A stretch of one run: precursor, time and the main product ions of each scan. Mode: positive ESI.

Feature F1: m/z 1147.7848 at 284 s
214.1204 11
327.2036 13
328.2004 4
409.2791 21
410.2863 4
440.2875 34
441.2864 11
525.3384 100
526.3426 31
527.3386 13
644.0163 4
848.5589 5
933.6160 14
934.6186 13

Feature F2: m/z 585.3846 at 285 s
118.1258 12
148.0986 11
183.1114 7
184.0763 22
211.1473 17
214.1185 38
215.1225 7
215.1761 100
216.1788 45
228.1364 41
229.1385 26
237.1567 7
244.0736 14
276.0991 33
277.0943 7
277.2130 10
312.2245 11
313.1823 7
324.2253 20
327.2012 38
341.2116 22
342.2156 18
403.2679 8
409.2828 10
410.2805 12
427.3139 8
440.2856 11
454.3025 20
455.3043 18
456.3107 8
527.3260 10
539.3555 7
540.3602 10
541.3110 23
542.3152 9
558.0270 10

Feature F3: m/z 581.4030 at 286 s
118.1278 6
183.1492 6
211.1452 19
214.1196 5
215.1760 100
216.1802 15
228.1360 48
229.1388 8
276.1009 4
312.2324 5
324.2302 19
327.1979 5
341.2180 51
342.2191 11
409.2816 10
426.3023 5
440.2894 5
454.3009 26
455.3024 10
539.3539 19
540.3603 7

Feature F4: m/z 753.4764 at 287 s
211.1468 21
214.1205 27
214.1549 32
215.1392 35
232.1653 32
270.1797 39
287.2043 17
296.1961 79
297.1978 17
313.1853 27
327.2022 16
370.2435 13
381.2469 97
382.2496 15
398.2387 84
399.2422 20
412.2502 25
438.2682 20
454.2935 15
483.2914 60
497.3037 41
509.3000 50
510.3037 15
523.3234 34
582.3575 59
583.3611 23
594.3566 15
595.3908 15
608.3802 30
612.4090 100
613.4089 30
667.4129 65
668.4118 35
681.4279 13
724.4460 13
736.4321 15

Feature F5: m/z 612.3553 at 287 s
116.0738 36
128.0746 13
161.0579 15
187.1098 45
197.0935 29
214.1185 23
215.1036 19
228.1326 15
242.1477 15
254.1496 19
268.1304 34
272.1590 11
282.1463 72
283.1455 13
286.1380 34
296.1953 12
299.1731 27
300.1546 100
301.1563 24
313.1884 26
327.2065 24
345.1681 10
356.1918 8
398.2419 26
399.2244 42
412.2559 9
413.2393 67
414.2422 26
438.2404 10
456.2719 10
483.2872 12
484.2790 36
498.2919 42
499.2912 15
512.2787 12
540.3141 10

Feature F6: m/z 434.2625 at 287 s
95.0896 5
100.1164 3
103.1007 3
116.0377 4
119.0906 3
120.0563 3
123.0461 3
124.1211 3
134.0481 5
138.0579 7
139.0785 5
144.0691 3
147.1212 4
159.1177 4
177.0537 3
184.0951 3
187.1530 6
190.9951 3
192.1107 10
193.0604 4
201.1264 3
203.0998 5
205.1288 3
216.1457 3
219.1479 7
233.1647 5
237.1589 69
238.1627 12
258.2206 3
259.1051 3
288.9774 3
322.2086 4
387.2453 5
413.2980 4
416.2494 3
434.2619 100

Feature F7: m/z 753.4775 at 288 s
211.1442 13
214.1171 18
214.1531 16
215.1407 27
232.1670 23
270.1785 27
271.1837 14
296.1962 60
299.1712 18
313.1862 25
314.1931 12
327.2044 17
369.2482 18
381.2470 100
382.2485 19
398.2393 70
399.2377 13
412.2555 35
438.2647 23
454.3042 33
483.2919 47
484.2885 24
497.3068 27
509.3117 41
510.3033 12
523.3210 37
568.3434 12
582.3588 48
583.3626 18
594.3834 12
596.3771 23
608.3704 36
612.4047 95
613.4122 34
667.4146 45
668.4192 27

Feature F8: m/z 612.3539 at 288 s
116.0753 29
161.0576 12
187.1106 37
197.0952 17
214.1216 28
215.1004 11
228.1390 11
245.1139 22
254.1491 20
261.1139 17
268.1292 15
272.1638 11
282.1433 67
283.1469 10
286.1394 23
296.1969 14
299.1720 20
300.1544 100
301.1599 11
313.1898 21
327.2024 23
345.1695 20
346.1708 19
381.2437 10
398.2388 30
399.2236 32
412.2607 10
413.2368 37
414.2370 16
477.2461 16
478.2489 9
484.2754 20
498.2971 39
540.3118 19
609.3107 12
610.3365 10

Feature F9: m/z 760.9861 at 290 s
211.1444 14
214.1207 32
214.1567 23
215.1405 28
228.1369 12
232.1695 16
270.1816 36
296.1971 79
297.1929 12
313.1883 28
327.2036 41
370.2464 15
381.2476 79
382.2513 14
398.2414 73
412.2546 35
426.2690 14
438.2661 11
468.3231 17
483.2908 16
497.3060 100
498.3075 34
509.3079 36
510.3016 12
511.3178 18
523.3250 37
582.3611 23
596.3773 42
597.3782 27
598.3766 15
608.3776 40
612.4092 92
613.4073 32
681.4278 73
682.4351 30
738.4526 13

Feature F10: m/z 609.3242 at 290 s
149.0650 15
161.0614 60
175.0730 16
187.1134 21
189.0903 15
193.0876 17
197.0928 33
207.1000 16
214.1183 17
215.1017 15
242.1079 14
245.1147 100
259.1372 27
261.1080 43
268.1313 23
269.1365 15
273.1497 15
277.1418 26
282.1489 17
286.1383 26
293.1280 16
296.1945 20
299.1659 20
300.1559 35
313.1834 20
345.1673 44
355.1912 18
356.1969 15
357.2095 15
377.2007 27
399.2265 39
413.2365 19
445.2172 21
477.2462 27
484.2646 14
498.2842 16

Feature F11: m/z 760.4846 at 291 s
185.0587 19
211.1433 21
214.1201 26
214.1591 33
215.1395 32
228.1334 15
232.1650 19
270.1825 31
296.1945 100
297.2010 23
313.1846 16
327.2093 22
381.2473 84
382.2525 15
398.2372 76
399.2379 22
412.2541 55
413.2596 19
468.3105 13
483.2871 17
497.3074 84
498.3123 19
509.3063 40
511.3206 17
523.3253 28
582.3674 19
595.3748 12
596.3755 61
597.3724 25
608.3798 31
609.3785 13
612.4069 90
613.4071 34
681.4288 48
682.4238 15
736.4395 14

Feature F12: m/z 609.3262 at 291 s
116.0764 40
161.0611 42
162.0671 16
189.0880 22
193.0866 24
197.0944 66
214.1183 21
215.1048 36
228.1363 18
243.1030 14
245.1163 40
256.1244 26
259.1314 19
261.1052 39
268.1316 29
272.1610 19
275.1270 17
277.1439 33
282.1466 38
286.1398 100
293.1340 22
296.1628 14
299.1706 26
300.1544 67
313.1895 21
327.1979 15
355.2012 15
356.1933 16
361.1639 14
377.1945 21
381.2078 14
399.2213 55
413.2388 45
477.2471 28
484.2736 36
498.2881 31

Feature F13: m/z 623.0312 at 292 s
261.1096 5
289.9436 7
331.9530 12
351.9604 7
373.9643 4
393.9692 20
395.9652 5
413.9767 15
415.9710 15
455.9864 20
457.9825 6
475.9920 22
477.9890 36
478.9863 5
540.0056 100
541.0063 11
558.0172 35
559.0173 4
623.0316 97

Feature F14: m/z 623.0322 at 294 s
261.1110 7
269.9372 4
287.9473 6
289.9449 9
290.9279 5
291.9399 5
329.9561 4
331.9531 11
351.9593 8
353.9529 5
373.9621 4
393.9702 24
395.9648 4
413.9759 15
415.9733 15
455.9866 19
457.9825 8
475.9924 24
477.9883 41
478.9853 5
540.0059 100
541.0076 11
558.0164 31
559.0205 5
623.0317 94

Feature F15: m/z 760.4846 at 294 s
211.1440 17
214.1198 18
214.1535 16
215.1402 24
228.1346 16
232.1644 25
284.1956 33
296.1961 75
297.2001 17
313.1881 28
327.2041 23
381.2493 66
382.2524 14
398.2393 35
412.2563 69
413.2557 17
438.2697 13
468.3128 13
483.2884 15
497.3093 67
498.3119 22
509.3079 36
511.3160 20
523.3237 28
524.3315 12
582.3584 24
594.3950 14
596.3757 44
597.3896 15
608.3759 28
609.3779 15
612.4101 100
613.4102 40
667.4171 15
681.4302 55
682.4367 17

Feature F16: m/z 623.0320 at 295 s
161.0605 6
261.1105 7
289.9421 7
331.9535 11
333.9479 5
351.9583 9
353.9552 6
373.9636 4
393.9703 24
395.9617 5
413.9760 14
415.9728 15
455.9880 20
457.9848 8
475.9922 23
477.9892 36
478.9911 4
540.0068 100
541.0076 11
558.0164 34
623.0323 92

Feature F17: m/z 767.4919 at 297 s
211.1457 14
214.1562 24
215.1415 20
228.1366 25
232.1663 24
284.1974 38
296.1973 80
313.1849 19
327.2012 51
381.2489 64
382.2505 25
384.2643 14
398.2420 19
412.2546 99
413.2580 26
438.2711 13
467.2882 16
468.3156 12
497.3069 35
509.3075 37
511.3204 83
512.3263 19
523.3242 30
524.3237 13
538.3207 13
594.3935 20
596.3785 27
608.3793 36
609.3757 15
610.3953 43
611.4004 16
612.4092 100
613.4139 44
681.4290 13
695.4462 58
696.4443 24

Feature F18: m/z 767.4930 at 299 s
211.1448 22
215.1401 23
228.1349 26
229.1554 17
232.1663 29
246.1848 20
270.1758 16
284.1980 21
296.1962 100
297.2006 16
327.2022 29
341.2211 24
381.2485 88
398.2380 42
412.2539 95
413.2594 15
426.2679 17
497.3100 80
509.3077 44
510.3122 21
511.3247 53
523.3224 38
537.3339 18
596.3773 46
597.3785 27
608.3832 25
610.3868 32
611.3978 17
612.4077 69
613.4071 23
626.4230 46
627.4195 28
681.4277 59
682.4347 30
695.4453 25
738.4432 15

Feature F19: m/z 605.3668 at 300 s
101.0775 5
128.0740 14
181.0963 4
211.1454 5
215.1759 52
216.1802 5
228.1313 4
245.0961 38
246.1017 5
249.1271 19
256.1306 100
257.1302 14
284.1665 5
324.2290 7
330.1859 4
341.2231 6
355.1967 41
356.1997 9
357.1956 5
358.1785 65
359.1812 12
369.2148 41
370.2176 7
415.2382 4
443.2332 58
444.2336 18
468.2818 36
469.2805 9
482.2966 7
553.3308 14
554.3322 6

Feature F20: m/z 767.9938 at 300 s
211.1447 21
215.1453 24
228.1707 23
246.1818 18
256.1294 40
284.1938 40
296.1949 86
313.1859 32
340.2219 21
341.2171 27
368.2233 23
369.2080 29
381.2433 83
382.2497 21
398.2420 34
412.2531 100
438.2697 20
467.2781 46
468.2900 28
483.2874 33
497.3087 64
498.3063 23
509.3029 23
511.3219 33
523.3227 19
538.3256 38
582.3580 24
596.3763 41
608.3762 24
612.4132 57
613.4098 22
626.4243 90
651.4166 23
681.4260 47
682.4337 23
766.4202 20

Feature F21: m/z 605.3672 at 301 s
101.0756 6
128.0739 8
152.0779 9
183.1512 5
185.1287 6
201.1609 7
211.1434 16
215.1777 26
216.1793 4
245.0944 25
249.1274 60
250.1304 7
256.1291 100
257.1307 13
258.1349 4
324.2297 19
325.2273 4
327.1996 4
341.2176 8
355.1959 45
356.2028 11
357.1946 5
358.1799 40
359.1818 8
369.2120 40
370.2178 6
409.2794 11
415.2359 4
443.2303 31
444.2355 7
468.2821 43
469.2847 10
482.2942 5
553.3315 9

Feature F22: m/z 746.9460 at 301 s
128.0740 7
185.1300 6
211.1469 8
249.1277 68
250.1263 8
256.1300 100
257.1346 15
298.1765 16
324.2235 23
325.2268 8
327.2017 6
341.2151 11
369.2125 93
370.2158 13
383.2277 40
384.2331 9
409.2815 29
410.2812 7
443.2295 10
454.2635 91
455.2676 24
593.3641 4
657.4019 7
706.4482 8

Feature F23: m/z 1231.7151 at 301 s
104.1098 2
165.0591 2
251.9914 2
263.1366 2
352.1459 2
369.2057 3
370.1992 4
421.2167 2
433.2155 2
446.1968 3
452.2515 2
455.2461 9
457.1983 2
468.2891 2
476.2496 2
485.2583 2
501.3507 2
514.2964 3
536.8417 2
552.3302 2
554.3209 2
574.3091 2
608.2826 2
622.0272 2
642.1628 2
663.4442 2
712.3758 2
733.3006 2
823.4763 2
831.2806 2
1045.5846 2
1167.7236 4
1168.7039 6
1169.7433 3
1226.9403 3
1231.7147 100

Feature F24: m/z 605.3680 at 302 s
101.0766 11
128.0741 10
211.1445 8
215.1767 50
216.1822 5
245.0959 41
246.0986 6
249.1290 19
256.1290 100
257.1323 16
324.2268 5
355.1976 34
356.1982 7
357.1974 8
358.1783 59
359.1818 11
360.1802 5
369.2123 49
370.2160 11
415.2387 5
443.2303 60
444.2325 13
445.2305 5
468.2802 36
469.2835 9
482.2957 6
553.3325 12

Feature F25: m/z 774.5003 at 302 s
104.1151 15
183.1483 11
211.1461 16
228.1328 27
228.1717 34
229.1521 20
246.1770 22
284.1971 40
296.1959 53
297.2019 22
313.1859 19
327.2070 46
381.2456 83
382.2537 10
383.2650 11
398.2385 28
412.2562 91
413.2622 19
426.2730 16
483.2946 11
497.3078 14
498.3069 18
509.3064 37
511.3210 80
512.3220 21
523.3258 25
596.3755 33
608.4167 21
609.3831 19
610.3881 33
611.3844 14
612.4049 10
626.4225 100
627.4300 41
695.4487 46
696.4406 25

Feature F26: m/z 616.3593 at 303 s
97.1073 5
101.0752 6
116.0739 6
128.0750 6
148.0996 5
183.1497 5
199.1104 4
215.1766 22
249.1323 7
256.1286 100
257.1358 11
268.1272 5
271.1115 7
286.1477 7
355.1961 21
356.1949 9
369.2119 33
370.2171 10
409.2760 5
468.2829 21
469.2722 9
484.2743 4
540.3247 4
553.3295 18
601.3675 8

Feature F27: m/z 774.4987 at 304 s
211.1459 28
214.1591 23
215.1413 25
228.1390 26
232.1650 28
284.1952 44
296.1961 58
297.1992 17
327.2032 39
328.2018 14
381.2476 85
382.2508 15
383.2577 21
384.2597 14
398.2388 22
412.2546 82
413.2587 23
426.2715 29
427.2826 13
452.2884 21
497.3073 19
509.3134 44
510.3053 15
511.3207 100
512.3265 31
537.3400 30
596.3751 26
610.3911 64
611.3854 14
612.4074 96
613.4133 35
622.3925 27
626.4174 31
695.4493 50
696.4438 22
752.4769 14

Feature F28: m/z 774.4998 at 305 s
211.1434 27
214.1580 21
215.1399 26
228.1360 29
232.1658 17
242.1471 12
284.1986 39
296.1980 67
297.1972 14
299.1682 14
327.2040 26
341.2176 19
381.2464 54
382.2480 33
384.2637 16
398.2369 14
412.2551 81
413.2597 15
426.2691 49
497.3099 16
509.3142 46
511.3256 73
512.3240 28
537.3596 12
594.3933 11
610.3944 43
611.3893 19
612.4085 100
613.4103 27
622.4020 12
623.3912 12
624.4078 11
626.4113 24
695.4473 54
696.4470 16
752.4730 17

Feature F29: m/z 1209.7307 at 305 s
256.1283 7
369.2118 9
409.2790 10
443.2343 5
468.2806 28
469.2826 12
553.3334 100
554.3354 37
555.3359 5
567.3490 4
961.6172 10
962.6157 8

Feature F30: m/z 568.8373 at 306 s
98.0683 11
109.1047 31
130.0536 14
137.0976 17
143.0898 10
148.0652 32
159.1147 10
161.0710 11
173.0979 20
192.1405 11
211.1487 12
214.1169 10
215.1756 14
238.1447 48
239.1426 20
242.1109 11
263.1452 11
265.1632 34
266.1435 16
267.1736 13
272.1620 11
282.1495 28
283.1635 29
284.1497 100
285.1618 16
293.1908 10
300.1536 30
313.1841 16
327.2027 18
351.2132 20
356.2378 10
412.2553 10
421.2760 24
512.3267 10
550.3192 19
551.3119 11

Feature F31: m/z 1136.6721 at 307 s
300.1611 23
306.2445 7
313.1814 7
399.2316 20
413.0348 7
413.2426 48
426.2648 8
454.1973 9
498.2941 100
499.2982 53
501.3403 9
512.3047 48
513.3107 15
622.0370 11
626.3479 16
627.3456 10
644.0242 8
711.4005 18
712.4186 12
725.4171 71
726.4237 30
727.4304 9
728.8371 7
739.4364 7
810.4839 17
811.4791 9
819.8737 7
824.4991 23
825.5083 8
838.5082 9
895.5303 13
909.5532 35
910.5452 20
923.5562 12
1051.6224 12
1136.6891 12

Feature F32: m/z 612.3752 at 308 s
101.0772 5
128.0723 6
215.1761 72
216.1784 7
242.1470 4
245.0953 46
246.0989 8
256.1285 100
257.1321 17
270.1440 9
284.1624 5
330.1840 4
341.2201 11
355.2342 4
357.1953 9
358.1785 64
359.1823 13
369.2120 85
370.2159 18
443.2316 97
444.2336 22
445.2276 6
482.2980 48
483.2972 13
567.3486 19

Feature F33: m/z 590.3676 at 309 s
102.0967 35
105.0778 20
130.0904 23
145.0660 14
145.1040 18
147.0834 16
148.0998 100
149.1019 16
155.0859 13
157.1035 15
167.0858 18
173.0976 20
181.1044 29
183.1200 25
185.0988 26
187.1144 17
189.0909 14
195.1188 17
197.0952 19
197.1367 13
199.1129 23
201.1311 15
203.1075 17
209.0986 13
213.0959 14
219.1180 15
223.1132 20
227.1100 15
237.1252 22
239.1438 43
241.1210 16
251.1446 13
255.1394 20
256.1298 23
267.1347 13
283.1339 16

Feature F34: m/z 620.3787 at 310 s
102.0971 5
130.0903 6
148.0995 18
215.1778 4
251.1418 4
256.1292 11
267.1370 4
289.9438 5
291.9398 4
329.9593 4
331.9540 11
333.9488 5
351.9584 7
353.9526 4
369.2120 6
393.9709 23
413.9764 14
415.9731 16
455.9858 21
457.9852 6
475.9950 21
477.9885 41
540.0065 100
541.0081 12
558.0153 38
615.3824 8

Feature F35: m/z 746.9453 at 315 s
184.0733 5
215.1781 60
216.1792 13
245.0976 6
256.1303 77
257.1305 4
298.1748 10
327.2025 5
358.1782 28
359.1792 5
369.2101 86
370.2152 22
383.2283 19
398.2382 13
399.2443 15
443.2292 69
444.2362 14
445.2244 10
454.2637 100
455.2689 25
456.2679 5
664.0388 5
679.3932 4
740.3892 4

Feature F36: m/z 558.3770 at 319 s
102.0959 53
148.0989 53
169.1060 14
182.0772 14
183.1198 13
184.0730 25
185.1002 29
189.0924 13
195.1230 13
197.0988 21
211.1170 13
212.1117 19
219.1234 15
221.1080 20
221.1329 31
222.1352 14
223.1162 16
223.1476 45
233.1317 46
239.1429 16
241.1596 50
248.1521 15
249.1286 30
249.1625 16
250.1262 13
251.1435 65
257.1310 22
267.1393 28
269.1538 21
270.1617 16
272.1369 14
327.1584 100
345.2623 20
373.2540 16
409.1917 15
427.2108 22

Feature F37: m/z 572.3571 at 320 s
102.0968 75
130.0889 29
148.1003 100
163.1498 31
175.0767 26
185.0977 17
209.0965 18
211.1159 28
213.0934 36
215.1095 19
217.0867 19
225.1283 38
227.1069 19
235.1118 18
237.1292 36
239.1063 40
241.1246 35
253.1215 60
254.1274 22
255.1355 31
257.1162 44
265.1227 26
271.1339 37
277.1571 30
282.1284 25
283.1308 29
291.1718 40
296.1996 26
305.1490 32
306.1600 19
319.1682 25
323.1648 25
333.1803 19
361.2477 20
389.2475 25
407.2628 48

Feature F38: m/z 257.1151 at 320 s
121.0316 80
133.0676 6
147.0836 13
149.0628 100
150.0670 8
161.0974 16
175.1140 8
216.1011 4
217.1201 4

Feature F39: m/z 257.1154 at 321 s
111.0493 7
121.0320 100
122.0385 4
147.0819 9
149.0621 83
150.0654 11
167.0742 8
175.1121 15

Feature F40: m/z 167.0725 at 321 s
95.0553 50
96.0577 5
111.0493 10
121.0336 100
122.0355 12
149.0622 13

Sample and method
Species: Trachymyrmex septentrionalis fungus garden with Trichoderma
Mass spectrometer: impact
Extract: dichloromethane-methanol 2:1
Material: fungus garden
Treatment: Trichoderma sp. JKS1921
Study: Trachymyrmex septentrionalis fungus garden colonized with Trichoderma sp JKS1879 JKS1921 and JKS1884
